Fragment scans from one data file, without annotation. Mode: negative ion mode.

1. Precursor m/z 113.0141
<x>55.9739 58.9505 69.0339 69.9399 70.0163 77.1007 77.9625 80.9287 83.9247 85.0292 92.0791 97.9310 101.9961 113.0138</x>
<rel>2 3 8 17 41 3 6 3 3 6 3 12 3 100</rel>

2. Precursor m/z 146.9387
<x>58.9585 61.9880 69.8947 69.9077 71.0882 79.8916 87.9251 100.0330 102.9486 118.9664</x>
<rel>90 100 30 32 6 4 20 4 92 7</rel>

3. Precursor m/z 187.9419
<x>61.9880 69.9308 78.9188 84.9387 85.9465 97.9464 98.9543 99.9259 100.9334 100.9533 113.9416 114.9491 116.9287 129.9365 132.9185 141.8682 142.8910 142.9442 143.8991 159.8790 159.8930</x>
<rel>30 4 8 8 2 2 2 10 5 12 1 4 2 8 2 100 2 8 3 24 4</rel>

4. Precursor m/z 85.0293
<x>61.8741 62.0328 66.3141 70.2789 78.7810</x>
<rel>24 23 24 100 28</rel>

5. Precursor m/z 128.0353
<x>51.6249 69.9725 75.7728 84.0897 128.0355</x>
<rel>3 20 3 3 100</rel>

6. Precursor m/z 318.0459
<x>70.2045 96.0203 124.0152 167.0211</x>
<rel>2 2 12 100</rel>

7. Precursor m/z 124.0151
<x>69.9411 82.0407 114.9520 116.0957</x>
<rel>100 89 70 57</rel>

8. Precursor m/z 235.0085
<x>69.9360 87.9249 88.9330 96.0202 101.9408 102.9489 103.9200 106.9437 124.0152 145.9305 146.9382 167.0210 207.9729</x>
<rel>2 5 2 2 7 7 5 3 18 7 5 100 4</rel>

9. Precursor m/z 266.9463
<x>69.9432 69.9493 98.9557 104.9065 109.9339 121.9997 125.9288 133.9453 152.9394 165.0054 166.0125 167.0206 179.9504 204.9473 222.9561 238.9514 248.9356 256.9633 266.9471</x>
<rel>1 4 2 1 9 45 13 6 3 100 6 1 3 1 7 3 58 1 10</rel>

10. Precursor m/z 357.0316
<x>69.0610 96.0201 124.0153 167.0211</x>
<rel>5 2 12 100</rel>

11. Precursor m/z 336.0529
<x>69.9150 69.9212 69.9388 124.0153 167.0212 169.0255 227.8800 306.8726</x>
<rel>1 2 1 13 100 29 1 1</rel>

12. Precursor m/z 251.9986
<x>124.0154 125.8730 167.0211</x>
<rel>16 1 100</rel>

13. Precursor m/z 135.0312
<x>92.0253 135.0313</x>
<rel>100 68</rel>

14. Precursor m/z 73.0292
<x>52.7803 70.9073 73.0291</x>
<rel>12 47 100</rel>

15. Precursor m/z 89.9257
<x>50.2889 50.3803 52.3174 59.6826 66.9746 70.8302 89.9259</x>
<rel>13 12 13 15 13 33 100</rel>

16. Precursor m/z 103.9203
<x>51.1319 58.1975 65.5538 70.3953 70.6241 70.6341 82.5776 83.6962 87.9249 91.9472 103.9203</x>
<rel>2 2 2 2 5 7 2 2 6 2 100</rel>

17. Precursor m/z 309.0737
<x>61.9879 70.1252</x>
<rel>100 1</rel>

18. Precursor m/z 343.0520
<x>69.9195 78.9588 96.9697</x>
<rel>1 33 100</rel>

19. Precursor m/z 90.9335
<x>50.0030 61.9718 65.0141 90.9335</x>
<rel>15 13 55 100</rel>

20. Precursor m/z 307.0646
<x>61.9879 69.4434</x>
<rel>100 1</rel>

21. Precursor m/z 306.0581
<x>56.1712 61.9879 63.1102 68.9467 83.1005 85.4764 97.2171 128.5343 167.5967</x>
<rel>1 100 1 19 1 1 3 1 1</rel>

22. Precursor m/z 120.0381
<x>55.8588 61.9878 67.9823 70.1208 71.3998 71.6835 76.0482 77.4319 77.5043 93.7238 98.2641 105.3617 107.3788</x>
<rel>6 83 5 33 15 13 100 5 6 5 6 6 5</rel>

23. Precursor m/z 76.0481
<x>53.5574 58.0370 69.4638 76.0481</x>
<rel>3 24 23 100</rel>

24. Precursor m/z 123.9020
<x>69.9587 82.0297 82.0408 123.9022</x>
<rel>2 3 6 100</rel>

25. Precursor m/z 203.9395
<x>61.9880 65.0141 106.0412 107.0364 203.9400</x>
<rel>2 1 100 7 14</rel>

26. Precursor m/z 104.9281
<x>71.0958 87.9252 91.9207 104.9279</x>
<rel>6 44 3 100</rel>

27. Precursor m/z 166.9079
<x>61.9877 69.0092 83.0249 98.9069 166.9079</x>
<rel>4 100 6 25 24</rel>

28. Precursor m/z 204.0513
<x>61.9879 65.0143 106.0411 107.0365</x>
<rel>2 1 100 8</rel>

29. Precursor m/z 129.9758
<x>61.9881 65.0140 69.9537 88.0193 89.0145</x>
<rel>100 23 1 7 24</rel>

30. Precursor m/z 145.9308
<x>58.9584 61.9881 69.9117 69.9241 87.9253 100.9329 102.9487</x>
<rel>28 100 3 3 14 1 37</rel>
